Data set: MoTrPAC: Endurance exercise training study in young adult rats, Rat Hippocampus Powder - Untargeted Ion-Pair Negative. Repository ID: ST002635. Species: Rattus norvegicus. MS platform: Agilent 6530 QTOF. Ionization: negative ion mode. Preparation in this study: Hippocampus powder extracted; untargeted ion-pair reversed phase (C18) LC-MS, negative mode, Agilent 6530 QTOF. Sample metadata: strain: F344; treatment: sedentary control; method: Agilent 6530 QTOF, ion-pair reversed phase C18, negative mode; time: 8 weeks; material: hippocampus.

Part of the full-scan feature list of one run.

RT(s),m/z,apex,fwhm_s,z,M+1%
15,1037.930,3.1e3,4,1,47
15,141.016,2.8e3,10,-,-
15,119.037,2.7e3,5,-,-
15,1157.977,2.4e3,5,-,-
17,310.203,2.7e3,4,-,-
18,127.002,1.2e3,4,-,-
20,59.014,2.9e3,6,-,-
20,592.939,1.1e3,19,-,-
21,548.890,9.6e2,9,-,-
22,600.957,1.1e3,14,-,-
24,616.948,1.1e3,14,-,-
26,632.954,9.7e2,6,-,-
27,576.941,1.0e3,17,-,-
30,650.924,1.1e3,5,-,-
32,510.934,1.4e3,38,-,-
32,476.963,1.0e3,14,-,-
34,398.983,1.3e3,4,-,-
34,392.965,1.0e3,10,-,-
35,638.973,1.1e3,14,-,-
36,616.922,1.7e3,16,-,-
36,574.948,1.4e3,36,-,-
37,538.994,1.0e3,9,-,-
38,374.992,1.3e3,26,-,-
43,600.950,9.8e2,16,-,-
45,576.932,1.2e3,16,-,-
47,558.962,1.1e3,26,-,-
48,612.910,1.2e3,20,-,-
48,656.962,1.0e3,38,-,-
50,550.882,1.1e3,16,-,-
51,463.014,1.4e3,6,-,-
52,618.912,1.1e3,9,-,-
53,516.958,1.5e3,5,-,-
53,722.956,1.1e3,22,-,-
56,694.910,1.0e3,23,-,-
58,1040.038,1.4e3,39,-,-
59,1037.931,2.3e3,18,-,-
60,602.979,2.6e3,6,-,-
60,776.919,1.9e3,6,-,-
65,561.021,4.5e3,5,-,-
65,481.013,4.4e3,5,-,-
65,870.945,4.2e3,6,-,-
65,690.957,2.9e3,6,-,-
65,773.963,2.7e3,6,-,-
65,1150.926,2.1e3,7,-,-
66,1116.959,3.5e3,6,-,-
66,536.959,3.0e3,5,-,-
66,1083.920,2.7e3,4,-,-
66,650.913,2.4e3,6,-,-
66,1122.432,2.4e3,8,-,-
66,1152.929,2.2e3,6,-,-
67,1196.929,5.2e3,7,-,-
67,961.972,4.7e3,7,-,-
67,1026.999,3.9e3,6,-,-
67,1097.894,3.5e3,10,-,-
67,1097.957,3.3e3,6,-,-
67,1139.407,3.1e3,5,-,-
67,1066.448,2.6e3,5,-,-
67,942.922,2.4e3,6,-,-
67,1145.887,2.2e3,4,-,-
67,1108.999,2.1e3,5,-,-
67,881.042,2.1e3,6,-,-
67,487.032,1.9e3,7,-,-
68,1178.903,5.2e3,6,1,103
68,1129.912,5.1e3,6,-,-
68,982.934,4.8e3,5,1,81
68,1023.934,4.7e3,6,-,-
68,354.965,4.3e3,6,-,-
68,1123.424,4.2e3,6,-,-
68,1039.915,4.2e3,5,-,-
68,1164.427,4.1e3,7,2,143
68,1172.411,4.0e3,6,1,92
68,1146.881,3.9e3,6,-,-
68,1146.939,3.9e3,5,2,84
68,1009.019,3.9e3,4,-,-
68,1107.442,3.7e3,6,2,103
68,1148.927,3.6e3,6,-,-
68,159.001,3.5e3,6,-,-
68,1074.431,3.5e3,6,1,64
68,1180.401,3.4e3,5,-,-
68,1155.435,3.4e3,6,1,94
68,1171.415,3.4e3,6,-,-
68,1115.436,3.2e3,6,2,137
68,1025.933,3.1e3,5,-,-
68,1033.428,3.0e3,6,2,98
68,1048.899,3.0e3,7,2,80
68,1049.962,2.9e3,6,-,-
68,1197.435,2.9e3,4,-,-
68,966.959,2.9e3,7,-,-
68,999.908,2.9e3,7,-,-
68,1082.422,2.8e3,6,2,161
68,1132.415,2.7e3,4,-,-
68,998.914,2.7e3,5,-,-
68,950.916,2.7e3,5,-,-
68,701.052,2.7e3,6,-,-
68,749.031,2.6e3,6,-,-
68,1189.427,2.6e3,9,-,-
68,1089.408,2.6e3,5,-,-
68,748.898,2.5e3,6,-,-
68,1047.907,2.4e3,4,-,-
68,929.022,2.4e3,5,-,-
68,946.992,2.3e3,6,-,-
68,1040.414,2.3e3,5,-,-
68,946.000,2.2e3,8,-,-
68,353.971,2.2e3,5,-,-
68,1098.453,2.0e3,4,-,-
68,933.942,1.9e3,5,-,-
68,685.080,1.7e3,6,-,-
68,1091.443,1.5e3,9,-,-
69,829.037,4.6e3,6,-,-
69,1031.926,4.2e3,7,-,-
69,897.018,2.9e3,6,-,-
69,813.057,2.2e3,6,-,-
69,1058.454,2.2e3,6,-,-
69,1057.454,2.0e3,5,-,-
69,520.982,1.5e3,5,-,-
70,911.035,2.6e3,5,-,-
74,325.126,4.4e3,3,-,-
74,286.978,3.7e3,4,-,-
74,361.139,2.5e3,3,-,-
74,653.120,2.4e3,5,-,-
75,126.005,3.6e3,8,-,-
75,669.092,3.2e3,5,-,-
75,521.033,2.3e3,4,-,-
75,271.004,2.2e3,11,-,-
75,278.981,1.8e3,5,-,-
76,459.141,2.5e3,4,-,-
76,331.093,2.2e3,7,-,-
77,507.143,4.7e3,5,-,-
77,374.036,3.5e3,6,-,-
77,993.309,1.0e3,5,-,-
78,364.093,1.6e3,6,-,-
78,528.202,9.7e2,6,-,-
79,601.203,3.9e3,4,1,26
79,470.133,1.8e3,4,-,-
79,669.203,1.0e3,9,-,-
79,795.280,9.7e2,5,-,-
80,1047.549,5.0e3,3,-,-
80,1041.493,4.4e3,4,1,69
80,669.338,2.7e3,5,-,-
80,407.201,2.5e3,5,-,-
80,519.220,2.4e3,4,-,-
80,1193.615,1.9e3,4,-,-
80,538.269,1.5e3,4,-,-
80,863.340,1.5e3,4,-,-
80,196.028,1.0e3,8,-,-
81,1073.395,3.7e3,6,1,35
81,1045.011,3.0e3,8,1,24
81,1079.450,2.8e3,5,-,-
81,276.132,1.8e3,4,-,-
81,533.142,1.5e3,4,-,-
81,1057.419,1.2e3,6,-,-
81,561.226,9.6e2,5,-,-
82,857.455,4.6e3,4,-,-
82,487.179,3.9e3,4,-,-
82,277.059,1.9e3,6,-,-
82,283.113,1.6e3,7,-,-
82,664.211,1.5e3,6,-,-
82,686.238,1.3e3,4,-,-
83,569.212,3.9e3,3,-,-
83,228.082,2.2e3,4,-,-
83,453.138,1.2e3,4,-,-
83,341.110,9.5e2,4,-,-
84,716.287,4.7e3,3,-,-
84,307.073,4.6e3,4,-,-
84,847.355,4.3e3,4,-,-
84,313.128,4.0e3,5,-,-
84,575.268,3.4e3,4,-,-
84,1109.493,2.1e3,4,-,-
84,627.262,1.9e3,4,-,-
85,637.213,4.5e3,4,-,-
85,265.027,4.5e3,5,-,-
85,448.093,4.3e3,4,-,-
85,768.283,3.7e3,3,-,-
85,857.304,3.5e3,3,-,-
85,482.128,3.4e3,5,-,-
85,543.170,2.5e3,5,-,-
85,437.076,2.1e3,4,-,-
85,861.199,2.0e3,4,-,-
85,1040.372,1.9e3,5,-,-
85,496.197,1.2e3,4,-,-
85,538.132,1.1e3,8,-,-
85,951.349,9.6e2,5,-,-
86,778.232,4.0e3,6,1,26
86,422.050,4.0e3,9,1,16
86,919.251,3.9e3,6,1,25
86,867.255,3.8e3,5,-,-
86,553.119,3.5e3,6,-,-
86,909.302,3.1e3,4,-,-
86,617.149,2.9e3,4,-,-
86,684.189,2.7e3,4,-,-
86,1008.273,2.5e3,5,-,-
86,1050.318,2.1e3,5,1,30
86,889.235,2.0e3,4,-,-
86,455.087,1.6e3,9,-,-
86,1046.223,1.5e3,4,-,-
86,748.216,1.5e3,4,-,-
86,706.170,1.4e3,4,-,-
86,931.283,1.1e3,4,-,-
86,853.214,9.7e2,4,-,-
87,835.157,3.7e3,5,-,-
87,1018.224,3.6e3,5,1,32
87,758.168,3.5e3,4,1,22
87,694.138,3.1e3,6,-,-
87,1060.269,3.0e3,6,1,36
87,1159.244,1.9e3,6,1,48
87,1030.253,1.9e3,5,-,-
87,1171.274,1.8e3,4,-,-
87,988.212,1.7e3,4,-,-
87,915.156,1.5e3,6,-,-
87,1102.314,1.4e3,5,-,-
87,732.089,1.4e3,4,-,-
87,1056.174,1.4e3,7,-,-
87,873.110,1.2e3,5,-,-
87,1187.247,1.2e3,4,-,-
87,1010.189,1.2e3,5,-,-
87,1072.300,1.0e3,5,-,-
87,1129.223,1.0e3,4,-,-
87,1052.237,9.5e2,4,-,-
88,899.187,3.0e3,6,1,23
88,1040.205,2.5e3,6,1,27
88,857.137,2.3e3,5,-,-
88,982.996,2.0e3,34,-,-
88,976.177,1.9e3,5,-,-
88,998.158,1.9e3,7,1,40
88,1181.223,1.8e3,7,1,42
88,318.987,1.8e3,15,-,-
88,774.138,1.6e3,7,-,-
88,1139.176,1.6e3,5,1,45
88,941.230,1.5e3,5,-,-
88,1082.252,1.4e3,6,-,-
88,1014.130,1.4e3,6,-,-
88,1062.182,1.4e3,8,-,-
88,1197.192,1.2e3,5,-,-
88,633.120,1.1e3,4,-,-
88,937.140,1.1e3,7,-,-
88,237.990,1.0e3,16,-,-
88,1036.110,1.0e3,6,-,-
89,506.144,2.1e3,10,-,-
89,826.135,1.5e3,10,-,-
89,1098.216,1.3e3,4,-,-
89,830.228,1.2e3,13,-,-
89,1078.158,1.1e3,7,-,-
89,384.081,1.1e3,4,-,-
89,780.150,1.0e3,5,-,-
89,116.072,9.9e2,8,-,-
90,669.143,1.2e3,12,-,-
91,929.200,4.7e3,10,1,30
91,647.162,4.6e3,11,-,-
91,1070.219,3.8e3,9,1,41
91,951.182,2.9e3,9,1,23
91,1092.200,2.8e3,11,-,-
91,810.162,1.8e3,11,1,34
91,1130.152,1.3e3,9,-,-
91,973.162,1.3e3,6,-,-
91,1114.183,1.3e3,11,-,-
91,1094.121,1.2e3,15,-,-
91,943.074,1.2e3,11,-,-
91,1126.139,1.1e3,12,-,-
91,502.051,1.1e3,16,-,-
91,923.009,1.1e3,16,-,-
92,627.098,4.4e3,14,1,18
92,1066.124,3.3e3,12,1,31
92,1072.136,2.2e3,13,-,-
92,931.118,2.0e3,14,-,-
92,967.154,1.8e3,8,-,-
92,486.079,1.8e3,14,-,-
92,846.107,1.7e3,11,-,-
92,1108.171,1.7e3,11,-,-
92,971.249,1.6e3,10,-,-
92,242.080,1.4e3,19,-,-
92,1134.246,1.3e3,8,-,-
92,985.119,1.0e3,13,-,-
92,953.103,9.8e2,17,-,-
93,704.088,4.9e3,14,-,-
93,1169.191,4.3e3,10,1,37
93,1191.173,4.2e3,12,1,36
93,746.134,4.1e3,12,1,26
93,303.013,3.9e3,18,-,-
93,925.106,3.2e3,12,1,34
93,784.088,3.2e3,12,-,-
93,1088.106,2.7e3,13,1,32
93,314.028,2.2e3,10,-,-
93,174.041,2.0e3,10,-,-
93,790.100,1.7e3,18,-,-
93,1112.264,1.5e3,8,-,-
93,965.058,1.3e3,13,-,-
93,1104.070,1.2e3,15,-,-
94,1050.154,4.4e3,12,1,36
94,585.051,4.1e3,16,1,20
94,601.021,2.8e3,16,-,-
94,643.070,2.6e3,14,1,26
94,1165.097,2.2e3,13,1,44
94,947.088,2.2e3,15,-,-
94,623.004,2.1e3,17,-,-
94,969.069,1.5e3,13,-,-
94,1106.076,1.4e3,15,-,-
94,1064.026,1.4e3,13,-,-
94,802.057,1.3e3,11,-,-
94,989.132,1.2e3,15,-,-
94,1148.123,1.1e3,13,-,-
94,607.120,1.1e3,11,-,-
94,1126.057,1.1e3,16,-,-
95,986.126,4.0e3,11,1,29
95,460.004,3.4e3,16,-,-
95,1024.077,2.8e3,11,1,28
95,1127.143,2.6e3,10,1,44
95,883.059,2.4e3,15,1,41
95,563.069,2.4e3,15,-,-
95,1068.044,1.8e3,11,-,-
95,1084.090,1.3e3,12,-,-
95,477.971,1.0e3,13,-,-
95,273.967,9.8e2,7,-,-
96,867.088,4.2e3,13,1,25
96,1008.106,3.7e3,12,-,-
96,742.040,3.3e3,12,1,24
96,1149.127,3.2e3,13,1,36
96,748.051,2.3e3,15,1,34
96,1171.107,2.1e3,12,1,46
96,1110.087,1.4e3,14,-,-
96,901.027,1.3e3,14,-,-
96,1093.202,1.2e3,11,-,-
96,705.090,1.1e3,15,-,-
96,1104.081,1.0e3,8,-,-
96,665.051,9.9e2,19,-,-
96,985.041,9.7e2,15,-,-
97,726.070,3.7e3,14,-,-
97,239.938,3.0e3,9,-,-
97,764.022,2.7e3,14,-,-
97,1030.089,2.4e3,12,-,-
97,1046.059,2.4e3,14,1,41
97,927.022,2.0e3,11,-,-
97,889.070,2.0e3,13,1,29
97,910.139,1.2e3,13,-,-
97,781.991,1.1e3,14,-,-
97,921.011,1.0e3,13,-,-
97,944.990,9.6e2,12,-,-
97,618.988,9.5e2,13,-,-
98,383.097,2.5e3,10,-,-
98,1187.078,2.4e3,12,1,37
98,987.039,1.0e3,10,-,-
98,1144.030,9.9e2,18,-,-
99,466.014,2.6e3,11,-,-
99,607.033,2.2e3,15,-,-
99,481.987,1.7e3,14,-,-
99,1193.089,1.3e3,13,-,-
99,1052.072,1.2e3,14,-,-
99,1062.028,1.2e3,15,-,-
99,1112.006,9.8e2,10,-,-
99,729.161,9.5e2,9,-,-
100,905.042,2.7e3,14,1,23
100,806.069,2.5e3,14,-,-
100,644.985,1.4e3,19,-,-
100,770.034,1.3e3,11,-,-
100,1084.011,1.3e3,10,-,-
100,629.015,1.2e3,11,-,-
100,801.976,1.1e3,10,-,-
100,964.976,1.1e3,8,-,-
100,1101.980,1.0e3,9,-,-
100,542.001,9.7e2,14,-,-
101,786.009,1.9e3,7,-,-
101,942.990,1.3e3,8,-,-
101,1105.993,1.2e3,10,-,-
101,779.992,1.1e3,13,-,-
101,812.079,9.9e2,5,-,-
102,638.976,1.3e3,13,-,-
102,823.960,1.0e3,15,-,-
102,1127.969,1.0e3,12,-,-
103,786.002,1.5e3,18,-,-
103,949.005,1.2e3,12,-,-
104,243.062,1.9e3,11,-,-
106,124.008,2.9e3,10,-,-
107,111.021,3.0e3,11,-,-
107,488.011,1.3e3,12,-,-
107,470.040,1.1e3,10,-,-
107,375.135,9.6e2,5,-,-
108,148.044,2.1e3,8,-,-
109,319.076,1.7e3,5,-,-
109,552.041,1.2e3,10,-,-
109,1051.950,1.1e3,21,-,-
109,956.976,1.1e3,20,-,-
110,130.945,2.5e3,7,-,-
110,222.081,1.3e3,7,-,-
110,388.037,1.3e3,11,-,-
110,559.066,9.8e2,7,-,-
111,230.047,2.9e3,9,-,-
111,217.005,1.6e3,11,-,-
111,234.975,1.1e3,19,-,-
112,556.972,1.7e3,22,-,-
112,456.994,1.4e3,7,-,-
112,476.968,9.6e2,8,-,-
113,141.017,1.9e3,13,-,-
113,143.992,1.3e3,8,-,-
113,516.953,1.3e3,11,-,-
113,299.006,1.1e3,15,-,-
114,463.015,1.5e3,20,-,-
114,498.984,1.0e3,10,-,-
114,621.002,9.9e2,8,-,-
114,194.906,9.5e2,14,-,-
115,480.985,1.6e3,22,-,-
116,1079.932,1.0e3,9,-,-
